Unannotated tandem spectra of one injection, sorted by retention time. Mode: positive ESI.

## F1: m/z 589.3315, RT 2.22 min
59.062 <19%> 589.327 <100%>

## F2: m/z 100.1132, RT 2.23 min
53.041 <4%> 55.058 <100%> 58.070 <4%> 59.067 <3%> 83.087 <67%> 100.113 <99%>

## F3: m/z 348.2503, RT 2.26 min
84.086 <7%> 98.985 <59%> 113.058 <23%> 174.991 <15%> 176.990 <37%> 180.075 <4%>
183.934 <5%> 228.970 <4%> 247.107 <6%> 253.000 <31%> 253.037 <6%> 254.993 <32%>
264.160 <4%> 265.182 <6%> 276.910 <12%> 287.927 <5%> 306.180 <19%> 313.165 <6%>
330.971 <3%> 331.005 <100%> 331.209 <8%> 331.283 <5%>

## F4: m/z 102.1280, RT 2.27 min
58.068 <2%> 60.048 <40%> 60.084 <21%> 74.099 <2%> 102.129 <100%>

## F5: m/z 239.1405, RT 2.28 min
59.050 <3%> 100.972 <10%> 127.049 <6%> 163.072 <54%> 180.978 <5%> 239.138 <100%>

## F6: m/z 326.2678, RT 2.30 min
59.053 <5%> 59.064 <5%> 84.083 <12%> 85.044 <8%> 88.113 <100%> 95.085 <8%>
102.131 <4%> 124.005 <10%> 125.109 <10%> 166.089 <8%> 183.080 <15%> 183.117 <9%>
205.952 <9%> 225.129 <12%> 239.160 <10%> 266.146 <22%> 266.184 <14%> 284.190 <4%>
308.272 <15%> 309.176 <11%> 309.222 <8%> 309.237 <19%>

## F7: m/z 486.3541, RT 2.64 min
88.113 <40%> 100.113 <2%> 173.074 <3%> 217.961 <3%> 322.016 <5%> 366.010 <6%>
385.248 <4%> 399.250 <14%> 424.094 <5%> 426.059 <4%> 486.358 <100%>

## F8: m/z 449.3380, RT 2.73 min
59.063 <46%> 88.112 <3%> 366.178 <8%> 366.201 <6%> 449.341 <100%>

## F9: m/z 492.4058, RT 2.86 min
102.128 <53%> 251.047 <22%> 307.109 <38%> 325.217 <4%> 363.173 <94%> 411.095 <6%>
419.236 <53%> 433.277 <8%> 475.179 <6%> 475.297 <100%> 492.398 <36%>

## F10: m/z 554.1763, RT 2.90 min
207.032 <12%> 223.064 <26%> 266.999 <22%> 281.052 <24%> 297.081 <6%> 341.018 <4%>
355.070 <76%> 371.101 <100%> 519.137 <4%> 537.149 <9%> 554.177 <23%>

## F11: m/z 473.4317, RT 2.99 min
88.077 <3%> 88.113 <100%> 413.268 <64%> 473.434 <93%>

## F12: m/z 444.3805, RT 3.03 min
59.062 <29%> 88.114 <7%> 100.114 <5%> 102.129 <10%> 165.094 <8%> 185.116 <8%>
199.066 <5%> 277.217 <5%> 309.215 <9%> 310.216 <14%> 315.178 <23%> 324.228 <5%>
329.300 <19%> 361.188 <5%> 384.012 <5%> 399.251 <20%> 399.265 <5%> 409.262 <4%>
426.323 <8%> 427.299 <17%> 427.377 <6%> 444.378 <100%>

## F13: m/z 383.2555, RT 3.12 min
112.988 <4%> 151.108 <2%> 256.969 <5%> 309.211 <61%> 322.979 <16%> 323.228 <16%>
339.003 <4%> 383.257 <100%>

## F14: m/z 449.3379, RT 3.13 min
59.062 <11%> 104.991 <7%> 315.230 <9%> 367.281 <100%> 389.265 <21%> 449.337 <16%>

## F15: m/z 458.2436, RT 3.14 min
113.951 <3%> 145.972 <2%> 145.982 <2%> 157.978 <5%> 169.975 <4%> 206.000 <16%>
206.012 <3%> 324.183 <46%> 327.285 <23%> 398.203 <2%> 398.232 <11%> 440.230 <11%>
440.251 <5%> 458.244 <100%>

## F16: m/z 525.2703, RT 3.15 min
213.006 <6%> 391.218 <28%> 465.252 <100%> 490.045 <4%> 525.268 <28%>

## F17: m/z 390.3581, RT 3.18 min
88.113 <11%> 137.016 <15%> 149.020 <2%> 201.165 <7%> 307.220 <9%> 349.052 <10%>
373.247 <10%> 390.357 <100%>

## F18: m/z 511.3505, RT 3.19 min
59.062 <12%> 59.067 <3%> 185.078 <3%> 368.266 <11%> 368.291 <22%> 389.255 <4%>
424.260 <18%> 428.223 <12%> 451.260 <21%> 465.261 <6%> 511.345 <100%>

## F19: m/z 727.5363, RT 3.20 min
309.216 <11%> 383.253 <22%> 383.275 <4%> 401.247 <12%> 401.269 <15%> 533.201 <3%>
635.503 <19%> 653.483 <6%> 653.506 <21%> 667.499 <18%> 727.537 <100%>

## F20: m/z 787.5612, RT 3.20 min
309.210 <15%> 383.247 <6%> 401.250 <3%> 443.258 <100%> 635.496 <7%> 727.522 <6%>
727.548 <17%> 787.560 <57%>

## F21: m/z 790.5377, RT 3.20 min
309.211 <16%> 383.248 <5%> 446.244 <66%> 635.503 <3%> 727.563 <7%> 728.561 <6%>
790.532 <100%>

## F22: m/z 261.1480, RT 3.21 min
54.987 <3%> 98.977 <100%> 99.978 <25%> 99.985 <4%> 140.003 <16%> 140.013 <4%>
140.966 <8%> 140.994 <7%> 141.010 <7%> 141.042 <14%> 157.018 <4%> 158.994 <26%>
159.032 <21%> 160.001 <10%> 160.040 <17%> 200.059 <3%> 201.015 <13%> 201.059 <30%>
201.083 <8%>

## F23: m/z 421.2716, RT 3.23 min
113.000 <26%> 169.025 <100%> 256.999 <6%> 326.053 <9%> 421.271 <87%>

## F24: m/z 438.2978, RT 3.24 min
113.001 <17%> 169.026 <84%> 421.272 <100%> 438.299 <26%>

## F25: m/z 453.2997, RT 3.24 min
272.945 <7%> 327.292 <100%> 368.288 <12%> 369.127 <8%> 393.182 <9%> 395.235 <4%>
436.376 <18%>

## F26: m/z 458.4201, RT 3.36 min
88.113 <100%> 155.032 <3%> 173.042 <4%> 286.176 <5%> 398.293 <47%> 417.275 <4%>
441.303 <6%> 458.424 <76%>

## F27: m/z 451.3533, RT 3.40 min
59.064 <23%> 60.067 <6%> 60.084 <5%> 149.025 <2%> 150.030 <3%> 392.297 <25%>
451.351 <100%>

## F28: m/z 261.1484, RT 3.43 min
98.976 <100%> 99.982 <27%> 139.008 <19%> 140.002 <21%> 140.967 <9%> 141.007 <21%>
141.036 <5%> 141.041 <10%> 142.036 <7%> 158.996 <32%> 159.032 <33%> 159.993 <29%>
160.037 <39%> 178.055 <6%> 178.068 <6%> 200.061 <8%> 200.997 <8%> 201.065 <25%>
219.094 <4%> 220.059 <8%>

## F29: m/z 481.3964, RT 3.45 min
88.113 <83%> 89.117 <42%> 256.996 <43%> 298.084 <5%> 356.075 <13%> 361.007 <21%>
394.243 <14%> 413.269 <100%> 420.970 <21%>

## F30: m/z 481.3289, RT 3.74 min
88.115 <13%> 89.117 <10%> 169.027 <11%> 256.998 <7%> 327.289 <100%> 413.262 <17%>
421.275 <25%> 463.320 <13%> 481.329 <30%>

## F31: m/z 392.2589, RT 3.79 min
71.088 <3%> 149.023 <100%> 150.026 <52%> 167.034 <12%> 168.037 <6%> 279.159 <4%>
280.161 <7%>

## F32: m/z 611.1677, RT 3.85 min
73.052 <6%> 207.030 <9%> 223.066 <21%> 267.001 <25%> 281.051 <14%> 341.015 <18%>
355.069 <100%> 356.066 <17%> 371.100 <87%> 400.941 <6%> 413.260 <15%> 444.773 <8%>
445.114 <12%> 446.871 <8%> 486.965 <6%> 488.908 <8%> 548.987 <9%> 550.859 <11%>
550.943 <11%> 593.063 <9%> 593.164 <10%> 593.185 <7%>

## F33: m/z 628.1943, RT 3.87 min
207.032 <8%> 223.064 <27%> 241.074 <3%> 266.999 <23%> 281.052 <22%> 297.083 <8%>
341.019 <21%> 355.071 <97%> 371.102 <100%> 429.090 <17%> 445.121 <29%> 593.160 <7%>
611.168 <5%> 628.195 <56%>

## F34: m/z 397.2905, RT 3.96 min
88.111 <4%> 88.117 <1%> 155.032 <11%> 173.043 <15%> 216.949 <4%> 232.956 <1%>
256.968 <5%> 285.171 <13%> 338.973 <6%> 397.293 <100%>

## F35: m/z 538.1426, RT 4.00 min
88.113 <9%> 207.032 <49%> 223.064 <60%> 225.047 <11%> 281.053 <100%> 284.862 <6%>
297.082 <22%> 299.062 <18%> 373.863 <9%> 415.035 <8%> 415.905 <8%> 417.892 <15%>
431.092 <12%> 431.898 <10%> 475.914 <26%> 477.814 <6%> 477.902 <6%> 493.918 <8%>
493.951 <6%> 519.980 <17%> 521.124 <42%> 538.143 <11%>

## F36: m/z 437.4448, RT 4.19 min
88.113 <11%> 149.023 <72%> 150.026 <33%> 167.034 <12%> 168.037 <5%> 262.151 <5%>
279.159 <6%> 280.162 <9%> 391.285 <12%> 392.287 <100%> 437.446 <6%>

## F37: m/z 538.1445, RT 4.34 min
191.000 <4%> 207.032 <61%> 223.063 <100%> 265.020 <3%> 281.051 <95%> 297.083 <12%>
299.062 <16%> 503.105 <9%> 521.118 <38%> 538.143 <33%>

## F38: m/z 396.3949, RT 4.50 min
59.063 <100%> 102.126 <3%> 239.142 <3%> 295.135 <3%> 396.395 <83%>

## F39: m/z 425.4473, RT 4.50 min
88.077 <8%> 88.112 <100%> 134.094 <3%> 149.024 <5%> 239.146 <4%> 240.154 <5%>
305.004 <3%> 327.295 <3%> 338.199 <6%> 407.259 <6%> 425.442 <15%>

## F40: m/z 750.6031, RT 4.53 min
360.319 <5%> 413.266 <100%> 750.604 <22%>

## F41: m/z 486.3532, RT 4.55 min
88.114 <46%> 260.006 <2%> 486.357 <100%>

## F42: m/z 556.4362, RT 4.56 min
89.059 <3%> 133.085 <9%> 177.104 <2%> 177.116 <2%> 221.137 <1%> 266.994 <2%>
327.190 <4%> 371.225 <29%> 413.270 <7%> 539.425 <10%> 556.443 <100%>

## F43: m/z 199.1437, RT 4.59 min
54.990 <3%> 57.937 <13%> 84.079 <5%> 98.962 <7%> 98.973 <19%> 99.978 <5%>
113.987 <7%> 116.926 <10%> 116.951 <22%> 127.955 <5%> 157.061 <3%> 157.095 <25%>
157.973 <47%> 158.009 <3%> 158.019 <10%> 180.979 <9%> 180.985 <4%> 181.010 <7%>
199.144 <100%>

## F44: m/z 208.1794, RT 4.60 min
77.039 <3%> 83.066 <25%> 88.115 <15%> 92.029 <4%> 107.052 <12%> 107.064 <18%>
124.086 <100%> 149.052 <51%> 149.066 <24%> 166.135 <92%> 166.947 <5%> 173.117 <16%>
192.010 <16%>

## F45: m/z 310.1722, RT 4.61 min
59.061 <11%> 73.030 <5%> 84.078 <2%> 107.964 <8%> 155.078 <2%> 164.932 <8%>
237.117 <6%> 247.910 <3%> 249.881 <3%> 250.176 <6%> 268.180 <3%> 293.171 <57%>
310.173 <100%>

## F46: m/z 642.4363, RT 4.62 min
105.071 <10%> 239.239 <23%> 385.295 <67%> 487.339 <26%> 505.355 <100%> 625.414 <80%>
642.435 <73%>

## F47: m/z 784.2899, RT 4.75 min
100.113 <13%> 135.060 <5%> 209.077 <2%> 460.938 <3%> 460.958 <7%> 522.972 <7%>
599.016 <6%> 611.007 <5%> 611.037 <36%> 673.059 <7%> 677.076 <5%> 689.083 <5%>
724.104 <4%> 766.246 <4%> 784.285 <100%>

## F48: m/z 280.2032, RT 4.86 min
54.986 <12%> 88.114 <17%> 98.975 <100%> 99.979 <31%> 126.100 <21%> 149.024 <36%>
150.027 <35%> 151.087 <30%> 152.921 <11%> 158.996 <35%> 159.037 <47%> 160.003 <23%>
160.036 <29%> 174.049 <9%> 197.131 <6%> 201.046 <16%> 202.049 <39%> 219.057 <10%>
221.120 <28%> 238.154 <18%> 252.176 <7%> 263.154 <34%>

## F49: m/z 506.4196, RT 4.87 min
88.114 <90%> 116.110 <5%> 116.145 <13%> 281.052 <16%> 369.121 <13%> 399.130 <100%>
453.206 <21%> 506.422 <64%>

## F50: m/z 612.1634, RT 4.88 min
207.033 <9%> 223.066 <18%> 265.016 <3%> 266.998 <17%> 281.051 <100%> 297.081 <38%>
299.062 <10%> 355.071 <99%> 371.101 <43%> 373.082 <6%> 595.135 <21%> 612.166 <93%>

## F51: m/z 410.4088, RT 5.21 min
59.065 <13%> 71.087 <5%> 88.113 <9%> 149.023 <78%> 150.027 <77%> 151.028 <41%>
167.034 <9%> 168.036 <11%> 169.039 <7%> 239.151 <3%> 280.164 <9%> 281.168 <10%>
309.171 <4%> 323.218 <3%> 327.200 <6%> 392.296 <7%> 393.292 <100%> 393.326 <7%>
410.407 <26%>

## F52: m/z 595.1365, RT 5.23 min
207.030 <15%> 223.062 <18%> 267.004 <4%> 281.052 <100%> 297.087 <43%> 299.060 <6%>
355.056 <7%> 355.072 <44%> 371.098 <3%> 384.867 <6%> 470.937 <5%> 472.893 <9%>
488.941 <5%> 490.903 <5%> 532.857 <6%> 595.142 <20%>

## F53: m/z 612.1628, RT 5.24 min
207.032 <15%> 223.063 <24%> 266.999 <6%> 281.051 <100%> 297.082 <57%> 299.061 <7%>
355.070 <84%> 371.100 <5%> 373.081 <6%> 595.136 <22%> 612.162 <65%>

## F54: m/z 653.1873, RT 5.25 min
59.064 <19%> 590.974 <6%> 609.134 <1%> 653.188 <100%>

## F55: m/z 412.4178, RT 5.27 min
59.065 <1%> 88.114 <13%> 100.113 <7%> 212.238 <8%> 227.202 <6%> 230.249 <42%>
311.156 <2%> 325.289 <7%> 352.227 <2%> 353.364 <2%> 354.315 <1%> 371.166 <1%>
394.339 <5%> 394.401 <2%> 395.387 <5%> 412.414 <100%>

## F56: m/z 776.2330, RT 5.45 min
147.066 <2%> 207.032 <4%> 223.064 <10%> 267.000 <11%> 281.052 <28%> 297.083 <10%>
341.019 <24%> 355.071 <60%> 371.102 <63%> 389.111 <4%> 415.037 <5%> 429.090 <35%>
445.121 <36%> 503.108 <24%> 519.140 <8%> 741.194 <24%> 776.232 <100%>

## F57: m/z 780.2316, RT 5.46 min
281.051 <5%> 283.049 <6%> 343.017 <6%> 355.070 <7%> 356.071 <6%> 357.068 <16%>
358.068 <6%> 359.067 <6%> 371.102 <7%> 372.103 <5%> 373.101 <14%> 374.100 <6%>
375.097 <6%> 431.088 <9%> 433.086 <5%> 447.118 <9%> 448.122 <4%> 449.116 <5%>
505.107 <5%> 507.103 <6%> 745.191 <14%> 780.230 <100%>

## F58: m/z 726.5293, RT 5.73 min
74.098 <6%> 335.120 <5%> 335.134 <14%> 336.137 <8%> 413.273 <27%> 413.330 <25%>
414.270 <31%> 543.484 <29%> 543.519 <11%> 667.464 <31%> 667.495 <100%>

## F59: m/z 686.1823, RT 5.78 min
207.033 <3%> 223.065 <7%> 266.999 <9%> 281.052 <15%> 297.081 <6%> 341.019 <7%>
355.071 <68%> 371.102 <53%> 373.078 <2%> 429.088 <11%> 445.122 <6%> 579.114 <2%>
686.185 <100%>

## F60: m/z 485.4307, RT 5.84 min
59.062 <39%> 59.088 <2%> 88.112 <3%> 88.122 <2%> 172.980 <4%> 327.296 <9%>
343.173 <4%> 402.159 <2%> 407.252 <6%> 407.270 <6%> 424.814 <7%> 425.259 <8%>
425.326 <3%> 427.283 <16%> 468.296 <3%> 468.316 <5%> 468.351 <7%> 485.429 <100%>

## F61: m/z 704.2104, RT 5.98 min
207.036 <11%> 221.093 <4%> 223.063 <9%> 267.002 <22%> 281.051 <14%> 341.020 <12%>
342.029 <3%> 343.021 <3%> 355.072 <39%> 371.103 <55%> 429.086 <28%> 445.117 <21%>
447.105 <7%> 465.128 <5%> 579.863 <3%> 581.986 <5%> 642.038 <5%> 642.196 <3%>
644.383 <3%> 687.237 <4%> 687.417 <3%> 704.202 <100%>

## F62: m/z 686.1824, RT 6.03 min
207.032 <5%> 223.064 <11%> 266.999 <14%> 281.051 <24%> 297.083 <9%> 341.019 <4%>
355.070 <100%> 371.102 <81%> 373.081 <5%> 429.089 <10%> 669.155 <3%> 686.182 <90%>

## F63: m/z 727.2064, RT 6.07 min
59.063 <18%> 119.086 <6%> 120.091 <3%> 413.330 <1%> 547.404 <1%> 668.503 <1%>
681.485 <4%> 682.478 <31%> 727.209 <100%>

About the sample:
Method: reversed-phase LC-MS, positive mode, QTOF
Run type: standard
Material: lipid standards
Project: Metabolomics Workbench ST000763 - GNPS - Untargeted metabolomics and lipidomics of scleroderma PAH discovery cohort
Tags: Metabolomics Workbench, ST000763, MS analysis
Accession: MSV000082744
